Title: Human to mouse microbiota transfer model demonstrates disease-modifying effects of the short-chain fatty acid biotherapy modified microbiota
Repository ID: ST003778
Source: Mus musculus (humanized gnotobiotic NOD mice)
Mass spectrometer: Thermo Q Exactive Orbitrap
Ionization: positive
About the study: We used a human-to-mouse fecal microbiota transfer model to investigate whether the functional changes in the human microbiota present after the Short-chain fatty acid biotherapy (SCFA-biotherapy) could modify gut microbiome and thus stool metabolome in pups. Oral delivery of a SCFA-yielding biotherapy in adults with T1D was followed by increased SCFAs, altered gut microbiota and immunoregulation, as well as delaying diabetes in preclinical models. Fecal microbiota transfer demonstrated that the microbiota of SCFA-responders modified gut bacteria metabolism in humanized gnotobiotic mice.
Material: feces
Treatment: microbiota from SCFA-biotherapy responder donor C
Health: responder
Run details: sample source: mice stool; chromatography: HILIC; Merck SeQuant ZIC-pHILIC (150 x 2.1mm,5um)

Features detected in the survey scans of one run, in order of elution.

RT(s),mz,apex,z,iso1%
531,450.227,1.1e6,-,-
531,225.087,1.6e6,-,-
532,284.149,4.2e6,-,-
532,455.117,3.8e6,-,-
532,378.174,1.3e6,-,-
532,204.044,1.1e6,-,-
532,472.208,9.9e5,-,-
532,291.134,9.8e5,-,-
533,224.129,2.5e6,-,-
533,266.124,2.4e6,-,-
533,244.099,2.0e6,-,-
533,136.076,1.3e6,-,-
534,859.193,2.1e6,1,46
534,360.129,1.4e6,-,-
534,171.095,1.4e6,-,-
534,193.098,1.3e6,-,-
534,192.078,1.2e6,-,-
534,227.113,1.1e6,-,-
534,310.091,1.0e6,-,-
534,245.150,9.6e5,-,-
535,238.094,1.6e6,-,-
536,204.087,4.7e6,-,-
536,215.139,4.0e6,-,-
536,279.096,1.6e6,-,-
536,436.185,1.1e6,-,-
537,465.272,1.5e6,-,-
537,324.108,1.3e6,-,-
537,334.150,1.2e6,-,-
537,314.159,1.1e6,-,-
537,259.080,1.1e6,-,-
537,324.204,1.1e6,-,-
538,301.140,2.3e6,-,-
538,312.144,2.2e6,-,-
538,317.171,1.3e6,-,-
538,228.143,9.2e5,-,-
539,208.097,4.9e6,-,-
539,307.103,9.4e5,-,-
540,292.191,1.6e6,-,-
540,440.177,1.2e6,-,-
540,257.102,9.0e5,-,-
541,260.092,5.2e6,-,-
541,284.125,4.3e6,-,-
541,432.198,2.1e6,-,-
541,287.161,1.6e6,-,-
541,143.082,1.5e6,-,-
541,333.145,1.4e6,-,-
541,318.098,1.2e6,-,-
541,195.114,1.1e6,-,-
542,161.092,1.1e6,-,-
542,378.174,1.1e6,-,-
542,424.211,9.5e5,-,-
543,234.077,4.5e6,-,-
543,231.114,3.5e6,-,-
543,277.118,2.4e6,-,-
543,316.139,2.0e6,-,-
543,320.197,1.6e6,-,-
543,181.072,1.2e6,-,-
543,604.324,1.1e6,-,-
544,234.134,4.2e6,-,-
544,117.055,4.2e6,-,-
544,357.183,2.6e6,-,-
544,99.055,1.9e6,-,-
544,191.082,1.9e6,-,-
544,118.050,1.3e6,-,-
544,434.166,1.2e6,-,-
544,354.118,1.1e6,-,-
544,333.164,1.1e6,-,-
544,358.149,1.0e6,-,-
544,346.149,1.0e6,-,-
544,142.087,9.1e5,-,-
544,167.093,9.0e5,-,-
545,210.088,4.4e6,-,-
545,296.162,2.5e6,-,-
545,324.145,2.4e6,-,-
545,313.090,1.2e6,-,-
545,289.213,9.9e5,-,-
545,221.066,9.2e5,-,-
546,226.129,5.1e6,-,-
546,247.129,1.6e6,-,-
546,388.160,1.6e6,-,-
546,253.155,1.3e6,-,-
547,332.160,4.3e6,-,-
547,362.144,1.4e6,-,-
547,330.182,1.4e6,-,-
548,220.108,1.3e6,-,-
548,829.183,1.3e6,-,-
548,165.055,9.9e5,-,-
548,421.161,9.4e5,-,-
549,354.203,1.5e6,-,-
549,132.066,1.3e6,-,-
550,246.087,3.7e6,-,-
550,264.123,1.1e6,-,-
551,159.077,3.2e6,-,-
551,221.103,9.6e5,-,-
551,229.071,9.2e5,-,-
551,336.192,2.1e6,-,-
551,396.129,1.2e6,-,-
551,322.113,1.1e6,-,-
551,198.087,9.1e5,-,-
552,150.113,1.7e6,-,-
552,168.102,1.3e6,-,-
552,234.044,1.3e6,-,-
553,176.129,3.5e6,-,-
553,189.096,2.3e6,-,-
553,144.982,1.5e6,-,-
553,263.103,1.4e6,-,-
553,186.124,1.2e6,-,-
553,233.060,9.5e5,-,-
554,293.187,2.0e6,-,-
554,467.251,2.0e6,-,-
554,366.214,1.4e6,-,-
554,185.081,1.3e6,-,-
554,383.145,1.1e6,-,-
555,140.071,4.3e6,-,-
555,308.135,3.6e6,-,-
555,257.150,2.3e6,-,-
555,216.070,2.1e6,-,-
555,146.060,1.4e6,-,-
555,232.088,1.2e6,-,-
556,246.098,3.3e6,-,-
556,213.087,2.5e6,-,-
556,218.139,2.4e6,-,-
556,338.172,2.1e6,-,-
556,220.083,2.1e6,-,-
556,556.167,1.9e6,-,-
556,322.144,1.6e6,-,-
556,286.107,1.2e6,-,-
556,340.139,1.1e6,-,-
556,243.098,9.6e5,-,-
556,310.128,9.3e5,-,-
556,359.182,9.1e5,-,-
557,184.061,4.9e6,-,-
557,409.173,3.0e6,-,-
557,99.044,2.5e6,-,-
557,218.093,2.1e6,-,-
557,349.140,2.1e6,-,-
557,379.296,1.1e6,-,-
558,232.061,1.6e6,-,-
558,177.033,1.1e6,-,-
559,154.087,5.2e6,-,-
559,208.118,4.3e6,-,-
559,269.149,2.5e6,-,-
559,320.161,2.0e6,-,-
559,406.209,1.8e6,-,-
559,334.129,1.5e6,-,-
559,364.187,1.1e6,-,-
559,111.055,9.1e5,-,-
560,253.093,4.8e6,-,-
560,286.142,4.4e6,-,-
560,303.135,1.8e6,-,-
560,262.080,9.7e5,-,-
561,241.102,2.1e6,-,-
561,356.147,1.4e6,-,-
561,451.164,3.1e6,-,-
561,275.076,2.8e6,-,-
561,276.160,1.8e6,-,-
561,291.108,1.6e6,-,-
561,168.033,1.6e6,-,-
561,367.150,1.5e6,-,-
561,328.153,1.2e6,-,-
561,126.022,1.1e6,-,-
561,148.097,1.1e6,-,-
561,381.166,1.0e6,-,-
561,350.144,9.1e5,-,-
562,172.109,3.8e6,-,-
562,241.155,1.2e6,-,-
562,374.144,1.0e6,-,-
563,241.071,3.3e6,-,-
564,262.166,3.9e6,-,-
564,162.077,3.3e6,-,-
564,111.044,3.1e6,-,-
564,334.093,3.1e6,-,-
564,113.035,2.5e6,-,-
564,254.114,2.0e6,-,-
564,198.113,1.9e6,-,-
564,295.105,1.7e6,-,-
564,282.120,1.5e6,-,-
564,329.183,1.3e6,-,-
564,397.196,1.1e6,-,-
564,456.120,1.0e6,-,-
565,326.123,4.7e6,-,-
565,321.158,3.3e6,-,-
565,110.060,2.6e6,-,-
565,274.149,1.8e6,-,-
565,318.182,1.4e6,-,-
565,267.121,1.4e6,-,-
565,227.129,1.2e6,-,-
565,309.097,1.2e6,-,-
565,209.118,1.2e6,-,-
565,395.216,9.2e5,-,-
565,193.098,9.0e5,-,-
566,188.038,1.6e6,-,-
566,178.108,9.4e5,-,-
567,215.067,1.6e6,-,-
567,229.130,9.2e5,-,-
568,324.167,2.3e6,-,-
568,186.113,2.2e6,-,-
568,306.155,1.2e6,-,-
568,233.092,1.1e6,-,-
568,342.119,9.9e5,-,-
